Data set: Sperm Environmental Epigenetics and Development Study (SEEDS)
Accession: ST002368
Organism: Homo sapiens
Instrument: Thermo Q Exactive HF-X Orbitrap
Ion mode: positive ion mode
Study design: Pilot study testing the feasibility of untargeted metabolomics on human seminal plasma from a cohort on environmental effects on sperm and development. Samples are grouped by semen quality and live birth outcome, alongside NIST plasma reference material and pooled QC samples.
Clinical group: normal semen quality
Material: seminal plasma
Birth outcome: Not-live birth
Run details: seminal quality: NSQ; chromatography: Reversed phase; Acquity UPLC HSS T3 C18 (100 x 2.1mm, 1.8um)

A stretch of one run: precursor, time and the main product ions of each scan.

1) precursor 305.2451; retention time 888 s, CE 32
220.8838 [100]
305.2434 [84]
218.8686 [80]
202.8734 [64]
219.8748 [33]
290.9620 [26]
201.8648 [26]
67.9353 [23]
203.8792 [21]
234.8995 [16]
276.8551 [14]
216.8898 [13]
221.8864 [12]
51.9405 [11]
242.9063 [11]
217.8616 [10]
232.8825 [7]
230.8655 [6]

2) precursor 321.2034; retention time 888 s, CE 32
306.9420 [100]
289.1794 [70]
204.8730 [53]
220.8670 [52]
80.9480 [52]
222.8817 [49]
245.1560 [34]
205.8824 [32]
103.0020 [31]

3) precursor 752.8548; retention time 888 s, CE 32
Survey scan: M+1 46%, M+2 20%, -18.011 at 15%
439.9149 [100]
598.9008 [85]
368.7470 [41]
128.3421 [40]
134.1949 [36]
190.7641 [34]

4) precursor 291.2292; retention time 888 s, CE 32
291.2260 [100]
218.8691 [55]
249.1866 [35]
176.0818 [21]
220.8831 [21]
208.8842 [19]
259.1142 [18]
219.8755 [18]
263.8264 [16]
276.9492 [16]
72.9374 [15]
202.8719 [15]
262.8264 [15]
203.8800 [13]
84.9377 [10]
277.8387 [10]
209.8871 [9]
84.9605 [9]

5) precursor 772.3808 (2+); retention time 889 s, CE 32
598.8939 [100]
439.9120 [59]
596.9028 [58]
599.8910 [46]
757.8567 [42]
914.8376 [37]
584.8958 [32]
755.8720 [25]
758.8926 [23]
405.8669 [22]
916.8417 [21]
437.9276 [21]
612.8931 [19]
594.8979 [17]
435.9233 [15]
597.8970 [15]
585.9145 [15]
397.9071 [14]

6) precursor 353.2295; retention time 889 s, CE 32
353.2316 [100]
302.7896 [10]
80.9476 [8]
324.9580 [6]
159.0146 [6]
84.9601 [6]
249.7556 [6]

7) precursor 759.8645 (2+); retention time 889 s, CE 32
598.8904 [100]
439.9160 [37]
599.8915 [33]
757.8636 [24]
596.8943 [18]
405.8723 [11]
435.9225 [10]
597.8989 [10]
453.9258 [10]
920.8337 [9]
437.9216 [8]
291.8064 [8]
584.9035 [8]
600.8943 [7]
397.9041 [7]
612.8892 [7]
440.9214 [6]
377.8810 [6]

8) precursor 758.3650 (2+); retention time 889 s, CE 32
598.8911 [100]
596.8957 [51]
599.8923 [41]
439.9163 [39]
755.8741 [17]
437.9213 [16]
917.8422 [15]
453.9262 [14]
597.9014 [14]
435.9226 [13]
612.9021 [13]
405.8709 [12]
918.8421 [12]
600.8901 [11]
584.9011 [10]
291.8058 [10]
397.9033 [10]
916.8299 [9]

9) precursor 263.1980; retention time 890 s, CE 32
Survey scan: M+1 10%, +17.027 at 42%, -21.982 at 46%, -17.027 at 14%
263.2012 [100]
84.9599 [25]
208.8836 [20]
248.9059 [19]
174.9017 [17]
216.9254 [16]
190.8727 [12]
234.9463 [10]
230.9417 [7]
72.9373 [7]
192.9138 [7]
206.8636 [7]
186.9136 [6]
191.8792 [6]
205.8389 [5]
95.0858 [5]

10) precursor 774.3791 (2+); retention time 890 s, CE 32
598.8925 [100]
439.9154 [64]
599.8931 [45]
757.8625 [37]
584.9110 [25]
917.8479 [25]
596.9034 [23]
758.8639 [22]
918.8394 [17]
916.8297 [17]
600.8919 [17]
612.8975 [16]
440.9142 [15]
453.9267 [14]
743.8769 [14]
405.8761 [13]
291.8059 [12]
755.8632 [11]

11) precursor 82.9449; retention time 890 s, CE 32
56.0497 [100]
55.0546 [88]

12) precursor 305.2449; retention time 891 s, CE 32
220.8837 [100]
218.8685 [94]
305.2432 [91]
202.8732 [66]
290.9631 [28]
219.8740 [27]
201.8652 [27]
203.8788 [22]
234.8995 [21]
67.9349 [19]
276.8532 [16]
51.9402 [14]
216.8904 [13]
242.9037 [12]
221.8849 [11]
230.8681 [8]
217.8611 [8]
102.9480 [7]

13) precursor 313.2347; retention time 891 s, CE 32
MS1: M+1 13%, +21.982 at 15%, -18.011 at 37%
313.2345 [100]
299.0620 [10]
91.0544 [8]
149.0235 [4]
281.0510 [2]
296.9517 [1]
283.0303 [1]
80.9473 [1]
220.8832 [1]
297.0407 [1]
277.0956 [1]
265.0166 [1]
300.0655 [1]
213.9065 [1]

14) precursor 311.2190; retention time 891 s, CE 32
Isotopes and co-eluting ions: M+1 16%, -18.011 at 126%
311.2176 [100]
225.0435 [4]
80.9482 [3]
57.0702 [3]
296.9164 [3]
255.1010 [3]
241.0391 [2]
84.9592 [2]
71.0856 [2]
107.0517 [2]
73.0467 [2]
82.9452 [2]
206.8677 [1]
282.8456 [1]
146.9731 [1]
269.1154 [1]
202.8716 [1]
69.0303 [1]

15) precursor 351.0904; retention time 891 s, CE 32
351.0908 [100]
322.9555 [87]
220.8832 [72]
218.8677 [72]
304.9418 [66]
202.8727 [66]
201.8665 [19]
319.2202 [18]
274.9799 [17]
336.9382 [13]
80.9479 [12]
219.8742 [11]
51.9402 [10]
84.9380 [9]
258.8626 [8]
200.8569 [8]
272.9896 [8]
203.8801 [8]

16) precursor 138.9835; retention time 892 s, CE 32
59.6343 [100]
53.1377 [90]
59.2849 [86]

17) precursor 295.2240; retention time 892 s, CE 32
208.8820 [100]
266.8210 [100]
236.8788 [95]
250.8931 [81]
226.8913 [61]
268.9012 [56]
190.8714 [49]
248.9029 [48]
281.9063 [42]
277.2158 [41]
254.8883 [37]
225.8837 [32]
213.8841 [32]
251.8626 [31]
280.9072 [30]
195.8746 [30]
280.8366 [28]
84.9597 [26]

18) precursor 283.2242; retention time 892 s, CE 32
95.0859 [100]
84.9602 [100]
109.1015 [95]
81.0702 [88]
97.1017 [68]
251.1806 [66]
83.0856 [65]
71.0858 [65]
135.1173 [63]
57.0700 [62]
121.1013 [59]
80.9479 [51]
69.0703 [44]
89.0599 [43]
268.9776 [41]
93.0707 [37]
247.2441 [35]
255.8795 [35]

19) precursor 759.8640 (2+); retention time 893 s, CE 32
598.8912 [100]
439.9155 [33]
599.8922 [31]
757.8666 [22]
596.8964 [17]
920.8321 [11]
435.9236 [10]
405.8732 [10]
453.9268 [10]
597.9049 [9]
584.9020 [8]
397.9049 [7]
437.9190 [7]
440.9191 [6]
600.8858 [6]
612.8867 [6]
291.8036 [6]
538.8656 [6]

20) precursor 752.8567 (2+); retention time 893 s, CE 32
598.8915 [100]
439.9129 [63]
599.8909 [32]
440.9138 [19]
711.8190 [15]
405.8755 [15]
584.8952 [14]
757.8582 [14]
453.9218 [14]
552.8481 [13]
380.7396 [12]
397.9067 [12]
612.8973 [11]
596.8969 [10]
600.9066 [10]
814.7733 [9]
242.4777 [9]
295.8012 [9]

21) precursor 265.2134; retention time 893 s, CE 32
227.9528 [100]
265.2164 [74]
220.9946 [52]
206.8703 [49]
202.9861 [47]
96.9374 [47]
208.8825 [46]
146.9743 [45]
72.9372 [41]
236.9564 [37]
224.8792 [34]
80.9473 [32]
234.9584 [29]
128.9637 [29]
220.9484 [28]
84.9595 [27]
251.0055 [25]
232.9959 [25]

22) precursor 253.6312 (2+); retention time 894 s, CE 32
197.1171 [100]
141.0547 [40]
98.9843 [35]
175.0059 [26]
84.9598 [22]
157.5379 [17]
57.0702 [17]
148.5320 [16]
163.0067 [15]
99.0806 [14]
221.0137 [13]
69.0698 [12]
81.0701 [12]
184.0726 [10]
179.1080 [10]
239.9426 [10]
95.0860 [10]
123.1165 [9]

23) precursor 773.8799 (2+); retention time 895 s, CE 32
598.8904 [100]
439.9156 [44]
757.8643 [37]
599.8937 [31]
916.8466 [27]
584.9056 [20]
612.9042 [18]
758.8658 [14]
596.8964 [14]
917.8382 [13]
743.8715 [12]
405.8735 [12]
453.9199 [11]
771.8738 [11]
435.9215 [9]
440.9153 [9]
594.9014 [9]
918.8183 [9]

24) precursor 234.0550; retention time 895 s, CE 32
145.0493 [100]
202.0475 [73]
174.0522 [41]
84.9601 [26]
90.9473 [25]
55.9349 [22]
106.9639 [20]
99.0442 [18]
142.9799 [17]
206.9289 [17]
72.9372 [17]
156.0398 [16]
116.9638 [16]
132.9577 [15]
220.0311 [14]
173.9721 [14]
158.9750 [14]
200.0213 [14]

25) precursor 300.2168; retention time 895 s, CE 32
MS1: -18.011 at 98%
141.0910 [100]
211.1326 [77]
255.8598 [37]
175.0429 [25]
253.8470 [24]
80.9472 [18]
218.8684 [18]
254.8431 [18]
285.8579 [17]
199.8861 [17]
173.0506 [16]
271.8566 [16]
216.8918 [16]
200.8934 [16]
214.9101 [15]
272.8587 [15]
285.9225 [14]
213.9047 [13]

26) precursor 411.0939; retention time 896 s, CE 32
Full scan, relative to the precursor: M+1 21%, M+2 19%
411.0936 [100]
80.9478 [3]

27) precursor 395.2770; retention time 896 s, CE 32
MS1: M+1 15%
395.2772 [100]
80.9482 [1]

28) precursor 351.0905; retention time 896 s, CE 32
322.9546 [100]
351.0925 [72]
218.8681 [71]
202.8719 [65]
304.9446 [61]
220.8829 [56]
319.2252 [17]
80.9481 [13]
219.8744 [13]
201.8643 [12]
203.8804 [10]
286.9333 [10]
258.8630 [9]
336.9542 [8]
242.9053 [8]
200.8572 [8]
230.8663 [8]
274.9872 [8]

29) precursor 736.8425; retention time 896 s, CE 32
439.9197 [100]
598.8943 [63]
496.4955 [48]
625.5913 [45]
257.9003 [44]
292.8377 [42]
295.8063 [39]

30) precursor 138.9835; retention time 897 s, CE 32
93.0419 [100]
62.0691 [94]
83.8756 [93]
109.1201 [90]
120.0784 [89]
83.1054 [83]
82.9957 [78]

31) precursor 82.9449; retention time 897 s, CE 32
56.0498 [100]
55.0546 [83]
82.9448 [34]

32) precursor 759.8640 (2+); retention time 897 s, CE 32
598.8912 [100]
599.8919 [33]
439.9156 [31]
757.8674 [23]
596.8961 [15]
920.8326 [11]
453.9256 [11]
435.9210 [11]
405.8730 [10]
584.9016 [9]
597.9043 [8]
600.8948 [8]
437.9191 [7]
612.9007 [7]
397.9079 [7]
440.9188 [7]
291.8066 [6]
538.8742 [5]

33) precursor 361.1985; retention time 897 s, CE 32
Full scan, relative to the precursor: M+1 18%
361.1970 [100]
80.9477 [1]
84.9591 [1]

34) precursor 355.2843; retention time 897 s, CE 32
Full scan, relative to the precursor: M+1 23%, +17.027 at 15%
355.2886 [100]
299.2587 [40]
99.0804 [40]
95.0856 [37]
97.1012 [36]
83.0854 [36]
71.0856 [34]
81.0700 [30]
109.1011 [23]
69.0700 [19]
111.1173 [17]
245.2262 [17]
263.2374 [15]
123.1169 [15]
285.0114 [13]
253.2533 [13]
73.0466 [12]
341.2363 [11]

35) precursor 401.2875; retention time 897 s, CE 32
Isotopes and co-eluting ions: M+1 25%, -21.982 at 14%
401.2878 [100]
100.3152 [1]
80.9482 [1]

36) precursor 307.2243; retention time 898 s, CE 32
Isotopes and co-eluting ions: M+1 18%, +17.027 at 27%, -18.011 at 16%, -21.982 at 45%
307.2209 [100]
220.8809 [21]
80.9478 [17]
278.8486 [13]
204.8739 [11]
218.8669 [10]
222.8840 [9]
221.8785 [8]
202.8729 [8]
84.9595 [6]
242.9073 [6]
149.0238 [6]
206.8887 [5]
51.9405 [4]

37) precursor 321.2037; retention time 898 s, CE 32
306.9435 [100]
206.8897 [82]
222.8851 [82]
289.1830 [73]
204.8740 [68]
220.8717 [54]
163.0057 [46]

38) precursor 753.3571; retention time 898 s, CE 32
439.9137 [100]
598.8780 [63]
310.3175 [39]
689.3776 [37]
303.8004 [37]
455.4659 [32]
405.8753 [31]

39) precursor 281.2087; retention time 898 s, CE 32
180.8885 [100]
165.0913 [90]
80.9480 [83]
208.8816 [82]
84.9598 [78]
226.8943 [75]
83.0856 [58]
57.0699 [57]
82.9448 [57]
197.8912 [56]
168.9532 [54]
238.8924 [53]
95.0852 [51]
155.8610 [48]
239.7518 [47]
109.1003 [42]

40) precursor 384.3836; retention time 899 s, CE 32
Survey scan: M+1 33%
384.3870 [100]
311.2944 [54]
100.1120 [49]
366.1805 [13]
118.1228 [8]
80.9478 [5]
72.0810 [4]
57.0703 [3]
71.0858 [2]
302.8235 [2]
118.1053 [2]
83.0854 [2]

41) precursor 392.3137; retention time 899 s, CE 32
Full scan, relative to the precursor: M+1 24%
392.3135 [100]
236.1608 [19]
149.0241 [7]
149.0606 [4]
150.0282 [3]
250.1824 [3]
270.2781 [3]
96.9037 [2]
68.9761 [2]

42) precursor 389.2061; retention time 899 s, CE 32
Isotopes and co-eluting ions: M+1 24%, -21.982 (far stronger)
80.9480 [100]
91.0545 [78]
226.0975 [52]
319.1343 [46]
62.9817 [45]
58.0657 [42]
223.0642 [42]
161.8939 [36]

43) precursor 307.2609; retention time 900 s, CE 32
220.8814 [100]
80.9481 [95]
222.8819 [78]
202.8747 [73]
278.8503 [71]
84.9602 [66]
204.8734 [60]
218.8682 [57]
203.8732 [50]
260.8388 [49]
84.9389 [37]
67.9354 [33]
150.0708 [32]

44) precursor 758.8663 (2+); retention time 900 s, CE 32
598.8917 [100]
596.8964 [52]
439.9149 [37]
599.8918 [37]
758.8661 [22]
917.8440 [16]
755.8756 [15]
437.9209 [15]
918.8407 [15]
597.9013 [14]
453.9333 [12]
435.9198 [12]
584.9026 [11]
405.8724 [11]
612.9016 [11]
916.8447 [11]
600.8883 [9]
423.8840 [9]

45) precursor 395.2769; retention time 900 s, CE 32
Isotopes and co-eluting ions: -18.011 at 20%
80.9466 [100]
218.8670 [58]
210.8752 [52]
134.9902 [39]

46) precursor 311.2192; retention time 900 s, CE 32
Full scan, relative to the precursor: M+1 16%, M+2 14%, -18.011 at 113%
311.2158 [100]
95.0858 [3]
225.0429 [3]
80.9481 [3]
81.0696 [3]
71.0852 [2]
84.9598 [2]
109.1013 [2]
69.0698 [2]
135.1173 [2]
57.0701 [2]
218.8682 [2]
97.1021 [1]
83.0861 [1]
279.2336 [1]
55.0549 [1]
82.9447 [1]
67.0541 [1]

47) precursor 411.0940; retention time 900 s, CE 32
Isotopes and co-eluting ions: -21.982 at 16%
411.0936 [100]
80.9482 [4]
157.9735 [2]

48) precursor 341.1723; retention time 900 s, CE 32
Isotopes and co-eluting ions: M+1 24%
341.1720 [100]
309.2036 [1]
57.0703 [1]

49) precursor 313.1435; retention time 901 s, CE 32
299.0611 [100]
91.0543 [71]
149.0238 [44]
281.0531 [22]
296.9539 [18]
283.0310 [13]
80.9476 [13]
202.8736 [11]
277.0942 [7]
297.0412 [7]
220.8827 [6]
95.0848 [6]
84.9377 [6]
265.0201 [5]
83.0847 [5]
278.9441 [5]
199.8889 [5]
82.9449 [5]

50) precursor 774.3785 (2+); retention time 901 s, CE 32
598.8903 [100]
439.9156 [55]
599.8902 [48]
757.8621 [32]
584.9024 [30]
758.8754 [27]
596.8965 [26]
917.8572 [25]
916.8289 [19]
612.8866 [18]
600.8863 [15]
918.8298 [14]
405.8749 [13]
440.9128 [13]
743.8833 [13]
453.9179 [12]
585.9066 [12]
437.9124 [12]

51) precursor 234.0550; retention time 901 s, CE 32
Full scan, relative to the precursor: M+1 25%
145.0492 [100]
202.0479 [33]
72.9374 [32]
174.0523 [23]
90.9485 [19]
80.9484 [19]
84.9598 [18]
219.9780 [17]
158.9771 [13]
173.0500 [13]
220.0277 [12]
55.9350 [11]
165.9926 [11]
206.9279 [10]
172.9938 [10]
106.9616 [10]
191.9808 [10]
142.9776 [9]

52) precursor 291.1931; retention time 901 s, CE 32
218.8655 [100]
249.1838 [58]
220.8813 [53]
259.1153 [33]
176.0811 [33]
208.8844 [32]
219.8738 [27]
263.8250 [24]
262.8229 [24]
202.8734 [23]
190.8710 [21]
102.9482 [17]
84.9377 [16]
99.9355 [16]
72.9367 [16]
80.9475 [15]
84.9587 [15]

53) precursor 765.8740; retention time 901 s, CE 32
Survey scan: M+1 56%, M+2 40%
302.7904 [100]
100.9350 [75]
75.4290 [65]

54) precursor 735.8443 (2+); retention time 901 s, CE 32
598.8879 [100]
439.9126 [72]
437.9155 [51]
596.8867 [50]
599.8788 [35]
1322.7555 [26]
307.7984 [25]
768.7805 [24]
209.0744 [22]

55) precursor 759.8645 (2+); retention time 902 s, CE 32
598.8914 [100]
599.8917 [31]
439.9159 [30]
757.8674 [21]
596.8971 [18]
453.9305 [11]
405.8717 [11]
920.8378 [10]
435.9209 [10]
597.9016 [9]
600.8957 [8]
291.8056 [7]
584.9002 [7]
397.9054 [6]
307.8004 [6]
437.9240 [6]
423.8823 [6]
440.9143 [5]

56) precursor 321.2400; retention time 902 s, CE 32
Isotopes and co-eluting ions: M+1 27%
306.9407 [100]
289.1794 [80]
303.2295 [64]
220.8686 [58]
204.8715 [56]
292.9259 [55]
206.8910 [52]
222.8823 [50]
91.0535 [42]
86.9723 [41]

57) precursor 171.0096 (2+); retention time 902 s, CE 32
110.9568 [100]
108.9412 [82]
157.0177 [79]
74.9309 [29]
95.9332 [26]
89.0710 [23]
106.9573 [21]
156.9619 [16]
78.9306 [15]
72.0446 [13]
92.9461 [13]
138.9511 [12]
124.9691 [11]
96.9410 [9]
124.9370 [8]
126.9511 [7]
136.9363 [7]
62.9359 [6]

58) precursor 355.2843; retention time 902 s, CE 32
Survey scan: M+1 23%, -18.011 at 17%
355.2868 [100]
141.1275 [57]
71.0855 [37]
57.0703 [34]
81.0699 [33]
299.2571 [29]
123.1163 [26]
97.1012 [23]
83.0856 [23]
95.0857 [22]
111.1166 [22]
69.0700 [21]
109.1018 [21]
245.2270 [15]
67.0546 [13]
91.0566 [12]
253.2539 [12]
263.2374 [11]

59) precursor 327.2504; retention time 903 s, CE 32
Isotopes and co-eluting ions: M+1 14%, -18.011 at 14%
327.2524 [100]
98.9842 [43]
174.9922 [12]
80.9483 [8]
313.2085 [3]
109.0260 [3]
84.9601 [2]
250.9972 [2]
302.8022 [2]
263.8455 [1]

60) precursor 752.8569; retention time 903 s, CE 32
439.9179 [100]
598.8832 [62]
436.9888 [40]
613.6501 [35]
526.6833 [33]
393.8978 [32]
80.9483 [31]
